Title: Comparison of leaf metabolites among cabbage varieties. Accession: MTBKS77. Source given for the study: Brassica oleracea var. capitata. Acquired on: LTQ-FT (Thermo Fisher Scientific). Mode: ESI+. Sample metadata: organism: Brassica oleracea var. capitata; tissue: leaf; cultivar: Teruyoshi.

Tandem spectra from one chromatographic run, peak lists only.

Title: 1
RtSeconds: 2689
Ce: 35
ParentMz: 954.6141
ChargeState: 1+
Mz: [308.1423, 443.4339, 461.4143, 477.6671, 485.4534, 489.3794, 511.5054, 535.2576, 595.4299, 613.4261, 639.5477, 652.0800, 657.2266, 673.1494, 744.4201, 751.3491, 806.8936, 807.6271, 824.6422, 825.3964, 842.2521, 865.9598, 873.3796, 880.7153, 917.9930, 925.3016, 936.3229, 937.8558]
intensity: [35, 10, 19, 6, 6, 9, 6, 9, 18, 72, 8, 10, 10, 11, 7, 7, 18, 19, 14, 14, 9, 34, 24, 18, 17, 6, 100, 10]

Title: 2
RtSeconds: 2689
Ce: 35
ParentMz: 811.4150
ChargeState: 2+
Mz: [308.1933, 666.0916, 680.0759, 680.9736, 722.3428, 723.0899, 727.7683, 736.6524, 737.5184, 780.2742, 788.1817, 788.9706, 793.1889, 793.9808, 801.8079, 994.4175, 1065.4730, 1066.5416, 1164.5656, 1165.5582, 1166.5831, 1221.5717, 1222.6360]
intensity: [2, 10, 49, 8, 6, 10, 5, 100, 15, 2, 17, 3, 8, 4, 6, 3, 6, 5, 14, 9, 4, 5, 4]

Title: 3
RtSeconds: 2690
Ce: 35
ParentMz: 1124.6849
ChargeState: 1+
Mz: [863.4958, 898.5229, 994.5887, 995.7012, 1037.6333, 1038.7030, 1065.6681, 1066.6257, 1095.6910, 1096.7578, 1105.6611, 1106.6107]
intensity: [2, 2, 8, 6, 3, 3, 100, 91, 3, 3, 22, 26]

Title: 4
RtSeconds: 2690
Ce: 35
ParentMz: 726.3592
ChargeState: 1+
Mz: [311.6710, 353.7683, 390.8618, 395.4800, 417.2332, 432.2772, 442.3503, 444.2664, 500.2374, 525.7097, 546.4337, 564.4182, 565.4528, 567.3132, 574.2717, 597.0767, 608.2462, 609.2509, 613.5413, 627.4973, 628.4826, 641.1385, 657.5095, 665.4522, 678.0241, 693.3991, 707.5054, 708.3812]
intensity: [5, 10, 6, 13, 6, 5, 7, 10, 9, 5, 6, 6, 7, 8, 11, 13, 16, 55, 77, 100, 15, 5, 6, 5, 5, 5, 35, 14]

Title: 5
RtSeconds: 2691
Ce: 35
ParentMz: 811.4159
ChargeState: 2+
Mz: [308.1713, 456.2220, 665.8205, 666.5537, 680.1854, 680.9981, 722.6801, 723.5772, 727.7325, 728.5875, 736.6987, 737.5355, 780.0480, 787.8654, 788.5259, 793.1027, 793.9644, 801.6951, 994.4498, 995.3893, 1065.3984, 1066.4625, 1164.5132, 1165.5681, 1166.6318, 1221.4912, 1222.5764, 1223.6075]
intensity: [2, 2, 6, 13, 58, 15, 16, 5, 7, 2, 100, 34, 3, 9, 17, 5, 6, 6, 3, 4, 6, 7, 16, 19, 6, 4, 7, 2]

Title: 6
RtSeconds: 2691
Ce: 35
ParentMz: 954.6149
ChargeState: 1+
Mz: [335.3427, 341.0908, 539.6643, 557.3925, 593.5158, 595.3260, 603.1260, 610.6111, 613.4193, 638.7144, 674.9357, 682.8569, 697.3815, 711.3668, 722.3308, 728.5816, 757.2557, 807.1068, 808.4323, 825.0267, 839.4201, 854.8741, 868.5793, 873.0352, 880.7125, 883.5240, 892.7247, 936.3772]
intensity: [9, 10, 10, 6, 10, 5, 7, 8, 85, 17, 6, 6, 5, 7, 9, 13, 9, 24, 11, 27, 13, 6, 16, 17, 19, 5, 9, 100]

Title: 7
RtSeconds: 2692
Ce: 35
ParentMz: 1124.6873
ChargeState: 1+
Mz: [864.6024, 899.6473, 994.6212, 995.6245, 1038.6635, 1065.6428, 1066.6249, 1096.7415, 1105.8090, 1106.7202]
intensity: [2, 2, 5, 7, 4, 50, 100, 4, 14, 23]

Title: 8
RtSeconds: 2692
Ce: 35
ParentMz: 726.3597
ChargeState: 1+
Mz: [314.9051, 319.3093, 367.6713, 371.2303, 374.3786, 428.8425, 461.3815, 466.0612, 469.0509, 475.1042, 513.3944, 514.3611, 516.2858, 554.4677, 563.0032, 585.1065, 587.1793, 608.3010, 609.4057, 613.4420, 614.3289, 615.5717, 627.5889, 628.4818, 667.7053, 699.2225, 707.6192, 708.3300]
intensity: [6, 5, 8, 7, 8, 6, 6, 5, 5, 5, 6, 8, 5, 5, 7, 5, 6, 13, 29, 59, 25, 7, 100, 41, 6, 5, 19, 13]

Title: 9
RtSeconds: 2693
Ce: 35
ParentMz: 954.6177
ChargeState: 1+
Mz: [336.2072, 403.3605, 467.7686, 477.3707, 479.0064, 530.7458, 543.6161, 557.6200, 582.2980, 595.4262, 613.3635, 629.7073, 657.3734, 658.2047, 677.4721, 697.8839, 698.5101, 723.5361, 728.5728, 757.2077, 800.2233, 807.5798, 815.6746, 825.1634, 842.5425, 855.6105, 925.9217, 936.2304]
intensity: [20, 5, 7, 6, 8, 10, 6, 12, 6, 33, 100, 9, 7, 12, 5, 5, 8, 8, 6, 8, 9, 7, 10, 47, 7, 5, 6, 43]

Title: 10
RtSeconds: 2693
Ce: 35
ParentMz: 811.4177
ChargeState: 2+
Mz: [308.1576, 439.1768, 538.3737, 666.1120, 679.7921, 680.5142, 722.6637, 723.4086, 727.7318, 736.6006, 737.4908, 787.8270, 788.5967, 793.2333, 794.0027, 801.3044, 801.9269, 994.4177, 1065.5172, 1066.5350, 1164.5100, 1165.5732, 1166.5530, 1221.6768, 1222.6016, 1223.6902]
intensity: [3, 2, 2, 13, 23, 38, 10, 3, 6, 100, 19, 9, 15, 7, 3, 2, 5, 4, 7, 4, 14, 13, 2, 6, 7, 3]

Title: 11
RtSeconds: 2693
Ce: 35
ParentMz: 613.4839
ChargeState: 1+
Mz: [281.2238, 315.3793, 333.2685, 335.4086, 337.2144, 349.2938, 355.3747, 383.3641, 401.4602, 447.5067, 448.3033, 451.2305, 475.3966, 477.4509, 489.3940, 491.4838, 503.4263, 515.4436, 517.4877, 521.4446, 529.3710, 539.4778, 543.4496, 557.3824, 567.3631, 571.5867, 577.5268, 595.4120]
intensity: [5, 8, 7, 10, 9, 6, 7, 7, 5, 5, 10, 6, 8, 5, 13, 6, 20, 7, 9, 50, 6, 29, 9, 9, 5, 6, 9, 100]

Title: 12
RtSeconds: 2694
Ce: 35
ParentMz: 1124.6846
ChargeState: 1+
Mz: [863.4972, 898.5297, 994.5900, 995.6786, 1037.6403, 1038.7002, 1065.6886, 1066.6328, 1095.5902, 1096.6844, 1105.6580, 1106.6294]
intensity: [2, 2, 5, 8, 3, 4, 75, 100, 2, 4, 16, 24]
